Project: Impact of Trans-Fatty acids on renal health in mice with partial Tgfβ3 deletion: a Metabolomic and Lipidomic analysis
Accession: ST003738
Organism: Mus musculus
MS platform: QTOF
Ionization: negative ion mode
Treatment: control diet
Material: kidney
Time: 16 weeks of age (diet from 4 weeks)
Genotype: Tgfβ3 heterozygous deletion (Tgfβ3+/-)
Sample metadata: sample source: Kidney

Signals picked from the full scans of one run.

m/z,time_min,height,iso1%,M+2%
746.515,14.71,2.7e5,-,-
882.488,14.71,5.2e3,64,-
747.519,14.75,2.3e5,-,-
869.554,14.75,6.6e3,-,-
752.523,14.76,2.2e4,43,14
909.551,14.80,9.3e4,49,15
840.579,14.80,6.2e3,51,-
816.574,14.80,5.6e3,53,20
698.513,14.85,1.5e4,42,-
858.490,14.85,4.7e3,56,-
790.506,14.86,1.7e4,46,13
722.515,14.88,2.7e5,41,9
810.565,14.90,1.5e4,49,-
861.550,14.91,3.6e4,45,14
716.523,14.91,2.8e4,43,-
836.584,14.96,4.4e5,49,-
905.571,14.96,1.1e4,32,-
776.559,14.96,6.4e3,48,-
885.553,15.00,5.7e5,51,12
904.568,15.03,2.2e4,-,-
873.566,15.03,7.6e3,32,-
972.554,15.03,5.0e3,-,-
953.536,15.05,1.7e4,-,-
807.585,15.05,5.8e3,24,-
804.578,15.08,3.0e5,42,10
954.539,15.10,9.0e3,34,-
872.563,15.11,1.5e4,-,-
788.580,15.15,1.3e4,46,-
908.504,15.21,5.4e3,-,-
772.530,15.23,2.3e5,47,11
840.516,15.25,1.5e4,58,18
610.541,15.25,5.5e3,42,-
812.581,15.26,3.3e4,46,14
860.580,15.33,1.5e4,-,-
748.529,15.38,1.1e5,42,13
816.515,15.38,8.0e3,47,20
725.531,15.43,7.7e3,26,-
790.541,15.45,2.7e5,48,11
858.526,15.45,2.0e4,49,-
839.592,15.45,9.6e3,-,-
926.513,15.45,4.9e3,56,-
862.596,15.46,4.6e4,49,15
878.592,15.50,9.5e4,51,-
239.060,15.50,1.0e4,-,-
760.518,15.50,8.0e3,50,-
946.577,15.50,6.3e3,53,-
742.540,15.51,1.2e5,43,10
224.029,15.51,8.0e3,-,-
225.026,15.53,4.9e3,-,-
903.516,15.58,6.2e3,33,-
834.528,15.60,9.5e4,46,12
912.466,15.60,1.1e4,43,29
866.464,15.60,4.9e3,62,28
766.542,15.61,1.3e6,46,11
911.461,15.61,1.1e4,-,-
896.496,15.61,4.9e3,-,-
223.028,15.73,3.8e4,-,-
902.513,15.73,1.2e4,-,-
736.528,15.73,5.0e3,54,-
887.565,15.76,4.9e4,48,15
765.584,15.76,8.0e3,-,-
830.593,15.81,1.3e5,44,-
854.593,15.85,2.0e5,46,-
764.580,15.85,1.8e4,-,-
787.532,15.85,6.5e3,-,-
832.597,15.86,1.7e4,-,-
922.578,15.88,1.2e4,59,-
1014.709,15.90,4.3e3,63,23
811.533,15.91,7.7e4,-,-
898.578,15.93,9.0e3,-,-
832.510,15.96,1.3e4,49,-
810.531,15.98,1.8e5,-,-
700.529,15.98,4.0e4,42,14
786.529,16.00,1.4e4,-,-
812.538,16.03,2.0e4,-,-
860.590,16.03,1.3e4,49,-
794.566,16.03,5.3e3,35,-
911.564,16.08,6.6e3,-,-
899.579,16.08,5.6e3,-,-
862.660,16.10,8.5e3,51,22
853.643,16.10,5.4e3,-,-
816.656,16.11,9.8e3,53,18
1005.052,16.20,7.6e3,103,-
753.474,16.25,6.4e3,45,13
886.607,16.26,1.6e4,62,-
772.398,16.28,5.0e3,45,41
803.628,16.30,3.1e4,54,15
842.532,16.40,1.9e4,48,18
774.546,16.41,2.3e5,46,11
792.557,16.41,2.4e4,49,-
910.519,16.41,6.6e3,53,-
806.591,16.43,4.0e4,44,15
790.597,16.45,3.7e4,45,-
1175.775,16.46,4.9e3,86,37
780.555,16.48,1.2e4,43,-
858.599,16.51,4.5e3,-,-
846.666,16.55,4.8e3,56,18
726.544,16.56,1.5e4,46,-
818.532,16.58,2.1e4,51,15
750.546,16.60,2.4e5,43,10
